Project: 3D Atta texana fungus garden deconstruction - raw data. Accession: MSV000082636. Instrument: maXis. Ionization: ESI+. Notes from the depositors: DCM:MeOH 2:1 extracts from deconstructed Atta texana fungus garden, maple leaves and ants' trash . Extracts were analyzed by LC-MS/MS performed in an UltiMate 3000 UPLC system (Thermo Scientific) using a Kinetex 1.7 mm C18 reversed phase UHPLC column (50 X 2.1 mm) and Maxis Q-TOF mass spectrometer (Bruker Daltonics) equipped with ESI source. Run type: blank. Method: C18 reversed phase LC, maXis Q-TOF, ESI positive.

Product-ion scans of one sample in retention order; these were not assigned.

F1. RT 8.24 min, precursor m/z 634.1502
224.065 <66>, 225.060 <88>, 287.009 <69>,
299.064 <59>, 300.063 <70>, 301.058 <101>,
356.071 <81>, 357.068 <128>, 358.067 <111>,
634.151 <1000>

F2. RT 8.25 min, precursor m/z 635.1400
167.057 <37>, 168.056 <31>, 223.063 <23>,
299.064 <25>, 357.064 <29>, 359.069 <22>,
402.982 <23>, 421.003 <24>, 633.151 <1000>,
635.143 <511>

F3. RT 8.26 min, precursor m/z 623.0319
331.955 <127>, 393.973 <258>, 413.977 <155>,
415.975 <166>, 455.987 <192>, 475.993 <238>,
477.989 <404>, 540.005 <961>, 558.015 <308>,
623.032 <1000>

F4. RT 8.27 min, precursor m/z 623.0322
393.970 <243>, 413.977 <188>, 415.972 <171>,
455.987 <191>, 475.993 <264>, 477.989 <407>,
540.006 <1000>, 541.010 <116>, 558.017 <375>,
623.033 <938>

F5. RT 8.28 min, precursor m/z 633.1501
223.065 <197>, 224.066 <92>, 225.047 <201>,
287.009 <135>, 299.070 <124>, 300.062 <112>,
301.057 <193>, 355.074 <96>, 357.063 <171>,
633.150 <1000>

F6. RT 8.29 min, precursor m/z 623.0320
331.953 <144>, 393.970 <231>, 413.976 <185>,
415.972 <153>, 455.987 <195>, 475.994 <198>,
477.987 <409>, 540.006 <1000>, 558.016 <334>,
623.032 <997>

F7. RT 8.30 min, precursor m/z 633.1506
223.063 <192>, 285.008 <159>, 286.014 <121>,
287.006 <128>, 299.059 <141>, 301.059 <278>,
356.066 <273>, 357.071 <205>, 361.023 <151>,
633.152 <1000>

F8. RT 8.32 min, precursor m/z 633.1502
167.055 <139>, 169.051 <114>, 299.062 <176>,
300.053 <104>, 301.057 <170>, 344.977 <85>,
357.064 <220>, 358.055 <125>, 361.027 <96>,
633.150 <1000>

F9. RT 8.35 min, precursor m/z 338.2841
125.098 <57>, 134.098 <210>, 136.103 <45>,
172.086 <47>, 242.866 <39>, 244.084 <51>,
267.194 <134>, 268.266 <37>, 296.130 <53>,
338.288 <1000>

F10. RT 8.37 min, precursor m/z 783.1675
184.073 <665>, 223.065 <196>, 225.044 <118>,
225.059 <120>, 299.066 <198>, 300.063 <119>,
356.070 <202>, 357.072 <189>, 360.029 <117>,
783.170 <1000>

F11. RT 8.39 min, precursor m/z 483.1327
223.062 <161>, 224.064 <137>, 225.042 <248>,
227.040 <114>, 239.099 <142>, 299.067 <206>,
300.064 <195>, 301.060 <349>, 303.068 <110>,
483.133 <1000>

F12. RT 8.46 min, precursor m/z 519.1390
149.046 <88>, 167.055 <418>, 225.043 <216>,
239.094 <87>, 281.051 <103>, 283.031 <81>,
299.062 <1000>, 300.063 <213>, 301.061 <95>,
344.975 <196>

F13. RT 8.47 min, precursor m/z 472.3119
127.144 <38>, 157.969 <51>, 174.972 <1000>,
175.974 <143>, 176.971 <62>, 192.981 <237>,
217.020 <116>, 243.043 <47>, 301.116 <40>,
326.956 <38>

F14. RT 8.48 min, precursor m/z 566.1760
167.056 <203>, 223.064 <506>, 225.042 <352>,
226.046 <153>, 237.079 <875>, 281.050 <194>,
285.008 <159>, 299.062 <1000>, 300.064 <245>,
355.072 <307>

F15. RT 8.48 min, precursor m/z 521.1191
167.056 <218>, 223.064 <417>, 225.043 <850>,
226.043 <120>, 281.053 <133>, 299.062 <1000>,
300.062 <267>, 301.060 <119>, 344.978 <78>,
418.995 <90>

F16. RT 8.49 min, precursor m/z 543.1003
119.088 <60>, 167.052 <71>, 223.067 <109>,
227.043 <74>, 283.046 <65>, 299.058 <109>,
300.061 <145>, 301.058 <100>, 302.068 <55>,
543.098 <1000>

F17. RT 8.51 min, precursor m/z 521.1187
167.056 <521>, 225.042 <438>, 226.039 <183>,
281.049 <210>, 281.308 <90>, 283.031 <87>,
299.061 <1000>, 300.064 <181>, 301.058 <181>,
344.976 <267>

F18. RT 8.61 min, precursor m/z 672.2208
167.054 <1000>, 168.058 <308>, 239.097 <241>,
299.064 <463>, 313.277 <272>, 418.997 <508>,
419.993 <196>, 474.999 <292>, 573.489 <271>,
577.525 <235>

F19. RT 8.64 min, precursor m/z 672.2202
167.055 <451>, 225.043 <422>, 227.041 <207>,
239.095 <369>, 357.067 <225>, 359.029 <713>,
360.029 <660>, 361.026 <1000>, 362.026 <349>,
431.088 <205>

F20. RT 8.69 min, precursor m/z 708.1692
223.064 <126>, 225.052 <98>, 299.063 <98>,
301.061 <147>, 355.072 <119>, 356.074 <147>,
357.067 <211>, 358.067 <108>, 361.024 <110>,
708.168 <1000>

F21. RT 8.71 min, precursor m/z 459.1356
163.059 <78>, 167.056 <264>, 181.072 <162>,
223.061 <193>, 224.067 <69>, 237.079 <1000>,
238.080 <236>, 239.094 <206>, 285.008 <121>,
299.061 <80>

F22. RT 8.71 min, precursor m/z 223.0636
97.935 <468>, 103.052 <423>, 115.950 <551>,
132.956 <583>, 137.013 <423>, 142.957 <487>,
181.170 <429>, 207.039 <865>, 208.032 <635>,
209.011 <1000>

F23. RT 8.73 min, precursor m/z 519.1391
149.046 <215>, 167.056 <1000>, 239.096 <178>,
281.053 <185>, 299.060 <856>, 300.061 <381>,
344.975 <622>, 345.978 <218>, 346.973 <233>,
359.032 <223>

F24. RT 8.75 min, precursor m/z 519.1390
167.056 <1000>, 225.040 <118>, 281.050 <127>,
299.062 <660>, 300.061 <117>, 341.023 <117>,
344.974 <300>, 345.975 <135>, 359.027 <541>,
360.025 <119>

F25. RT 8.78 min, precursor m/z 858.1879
223.064 <148>, 225.059 <88>, 299.061 <113>,
301.060 <81>, 355.069 <101>, 356.070 <113>,
357.069 <161>, 855.202 <113>, 856.213 <59>,
858.188 <1000>

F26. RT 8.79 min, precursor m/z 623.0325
393.970 <259>, 413.976 <154>, 415.972 <130>,
455.987 <217>, 475.994 <256>, 477.990 <390>,
540.007 <1000>, 541.009 <141>, 558.018 <362>,
623.032 <962>

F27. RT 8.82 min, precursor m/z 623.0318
331.954 <162>, 393.971 <265>, 413.976 <157>,
415.973 <166>, 455.987 <234>, 475.994 <247>,
477.990 <404>, 540.006 <1000>, 558.017 <406>,
623.032 <931>

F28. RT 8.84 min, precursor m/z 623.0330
393.971 <257>, 413.976 <188>, 415.972 <153>,
455.987 <169>, 475.992 <248>, 477.989 <344>,
540.006 <1000>, 541.009 <139>, 558.016 <347>,
623.032 <855>

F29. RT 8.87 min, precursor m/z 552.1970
223.064 <750>, 225.043 <935>, 239.093 <288>,
285.011 <467>, 299.062 <1000>, 300.064 <299>,
355.070 <651>, 356.073 <194>, 359.029 <258>,
550.627 <271>

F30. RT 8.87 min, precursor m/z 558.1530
223.064 <176>, 225.049 <200>, 227.035 <200>,
300.059 <201>, 301.063 <172>, 302.066 <219>,
342.029 <286>, 358.062 <227>, 359.053 <171>,
558.152 <1000>

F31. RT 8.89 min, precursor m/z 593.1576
167.055 <380>, 225.044 <316>, 239.095 <662>,
285.010 <924>, 299.062 <1000>, 300.062 <225>,
303.020 <236>, 355.070 <877>, 356.070 <318>,
418.995 <272>

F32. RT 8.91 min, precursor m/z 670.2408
149.045 <330>, 167.055 <851>, 225.042 <466>,
239.094 <1000>, 240.096 <415>, 299.061 <532>,
355.068 <327>, 359.029 <321>, 418.996 <676>,
420.000 <385>

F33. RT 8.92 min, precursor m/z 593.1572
167.056 <283>, 223.062 <309>, 225.043 <507>,
239.095 <210>, 285.010 <599>, 299.061 <1000>,
300.061 <222>, 355.068 <530>, 356.067 <161>,
418.994 <229>

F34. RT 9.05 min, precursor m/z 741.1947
149.045 <169>, 167.056 <365>, 225.043 <223>,
239.095 <327>, 281.051 <206>, 299.062 <1000>,
300.062 <248>, 344.977 <173>, 359.028 <533>,
415.037 <222>

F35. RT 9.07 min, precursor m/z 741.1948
167.056 <520>, 225.043 <226>, 239.095 <379>,
299.062 <1000>, 300.062 <229>, 344.975 <207>,
355.071 <175>, 359.028 <577>, 360.029 <183>,
415.037 <178>

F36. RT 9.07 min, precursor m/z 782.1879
223.062 <170>, 285.010 <104>, 299.065 <182>,
301.059 <161>, 355.070 <224>, 356.071 <153>,
357.068 <321>, 358.067 <127>, 361.030 <180>,
782.187 <1000>

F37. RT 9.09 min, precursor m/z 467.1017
150.047 <13>, 167.058 <27>, 169.051 <13>,
225.058 <17>, 226.036 <12>, 300.063 <13>,
343.010 <11>, 361.022 <18>, 362.027 <20>,
467.102 <1000>

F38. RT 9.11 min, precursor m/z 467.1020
157.078 <14>, 167.052 <19>, 169.050 <24>,
225.042 <16>, 227.047 <14>, 300.064 <18>,
357.260 <15>, 361.031 <29>, 362.020 <21>,
467.102 <1000>

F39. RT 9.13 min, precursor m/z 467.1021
100.075 <65>, 119.088 <88>, 143.105 <66>,
167.050 <47>, 168.064 <47>, 288.236 <51>,
299.065 <55>, 302.115 <46>, 362.033 <75>,
467.104 <1000>

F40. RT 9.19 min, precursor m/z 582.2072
102.971 <50>, 167.058 <96>, 225.042 <54>,
237.079 <1000>, 238.077 <155>, 239.077 <109>,
268.987 <56>, 281.298 <56>, 299.059 <57>,
311.096 <99>

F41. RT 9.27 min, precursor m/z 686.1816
223.064 <744>, 225.043 <470>, 285.010 <227>,
299.062 <1000>, 300.062 <210>, 355.070 <790>,
356.071 <219>, 357.069 <133>, 359.029 <195>,
429.089 <151>

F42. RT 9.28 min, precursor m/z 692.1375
223.064 <64>, 224.064 <56>, 225.057 <61>,
299.063 <60>, 300.063 <76>, 301.061 <95>,
356.072 <53>, 357.069 <76>, 358.068 <48>,
692.138 <1000>

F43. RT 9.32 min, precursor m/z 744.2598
167.054 <253>, 223.066 <217>, 237.079 <1000>,
299.060 <604>, 355.069 <843>, 356.071 <380>,
359.030 <534>, 360.031 <313>, 371.103 <229>,
429.090 <243>

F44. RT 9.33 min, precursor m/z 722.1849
237.079 <751>, 238.081 <356>, 239.078 <490>,
301.058 <299>, 355.071 <317>, 356.070 <417>,
357.069 <569>, 358.068 <326>, 361.027 <456>,
722.184 <1000>

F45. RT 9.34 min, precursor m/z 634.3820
234.939 <205>, 235.939 <30>, 252.950 <1000>,
253.950 <124>, 254.947 <107>, 276.985 <127>,
277.989 <24>, 278.985 <20>, 294.999 <29>,
319.033 <23>

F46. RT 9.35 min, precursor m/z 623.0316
393.969 <250>, 413.977 <123>, 415.972 <133>,
455.988 <178>, 475.996 <197>, 477.989 <388>,
540.005 <1000>, 541.009 <133>, 558.014 <255>,
623.033 <841>

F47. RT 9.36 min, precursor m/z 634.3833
234.939 <165>, 235.938 <23>, 252.950 <1000>,
253.949 <117>, 254.948 <102>, 257.956 <26>,
276.987 <104>, 277.986 <25>, 294.997 <26>

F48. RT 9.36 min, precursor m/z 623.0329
289.943 <110>, 331.954 <119>, 393.969 <255>,
415.973 <176>, 455.989 <196>, 475.991 <214>,
477.989 <430>, 540.005 <1000>, 558.018 <349>,
623.033 <977>

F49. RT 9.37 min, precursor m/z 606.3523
111.085 <25>, 234.940 <217>, 235.947 <43>,
252.949 <1000>, 253.949 <190>, 254.943 <106>,
276.985 <68>, 277.997 <45>, 299.063 <25>,
603.544 <25>

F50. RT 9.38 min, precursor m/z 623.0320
331.954 <142>, 393.970 <261>, 413.978 <192>,
415.973 <157>, 455.988 <181>, 475.992 <314>,
477.989 <418>, 540.005 <1000>, 558.017 <318>,
623.032 <812>

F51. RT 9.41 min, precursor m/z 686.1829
223.063 <727>, 225.044 <520>, 281.049 <137>,
285.009 <165>, 299.061 <1000>, 300.063 <262>,
301.059 <146>, 355.070 <459>, 356.070 <148>,
359.027 <191>

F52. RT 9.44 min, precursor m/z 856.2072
299.062 <75>, 301.060 <50>, 355.069 <138>,
356.070 <117>, 357.067 <170>, 358.068 <66>,
359.028 <57>, 361.026 <67>, 373.099 <54>,
856.206 <1000>

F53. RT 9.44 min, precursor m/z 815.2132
167.056 <374>, 225.043 <277>, 239.095 <615>,
285.010 <310>, 299.061 <846>, 300.063 <197>,
355.070 <1000>, 356.070 <332>, 359.028 <380>,
415.037 <184>

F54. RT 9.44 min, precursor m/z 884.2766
223.064 <348>, 299.063 <529>, 301.059 <278>,
355.072 <1000>, 356.072 <513>, 357.069 <772>,
358.064 <280>, 359.027 <426>, 361.027 <367>,
371.097 <341>

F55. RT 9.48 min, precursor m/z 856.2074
223.061 <166>, 301.059 <199>, 355.069 <349>,
356.073 <229>, 357.069 <287>, 358.067 <210>,
359.029 <149>, 360.029 <151>, 361.027 <176>,
856.206 <1000>

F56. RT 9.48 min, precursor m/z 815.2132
167.057 <672>, 225.041 <479>, 239.095 <1000>,
281.049 <175>, 285.010 <296>, 299.062 <882>,
355.068 <682>, 356.069 <368>, 359.028 <255>,
415.032 <163>

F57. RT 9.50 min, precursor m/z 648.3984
234.938 <169>, 235.937 <22>, 252.950 <1000>,
253.948 <164>, 254.950 <128>, 276.986 <46>,
291.003 <55>, 295.002 <27>, 333.044 <22>

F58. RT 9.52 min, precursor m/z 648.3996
234.941 <213>, 236.940 <43>, 252.950 <1000>,
253.949 <196>, 254.948 <115>, 255.949 <31>,
257.953 <21>, 276.985 <30>, 291.003 <40>,
309.003 <24>

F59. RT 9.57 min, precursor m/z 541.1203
167.056 <49>, 169.053 <17>, 299.061 <52>,
300.062 <49>, 301.061 <78>, 302.061 <21>,
346.974 <23>, 361.029 <16>, 417.038 <16>,
541.120 <1000>

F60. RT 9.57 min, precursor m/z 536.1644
167.055 <369>, 225.043 <91>, 239.095 <135>,
281.050 <129>, 299.062 <1000>, 300.063 <246>,
301.060 <134>, 344.977 <201>, 359.029 <117>,
415.036 <132>
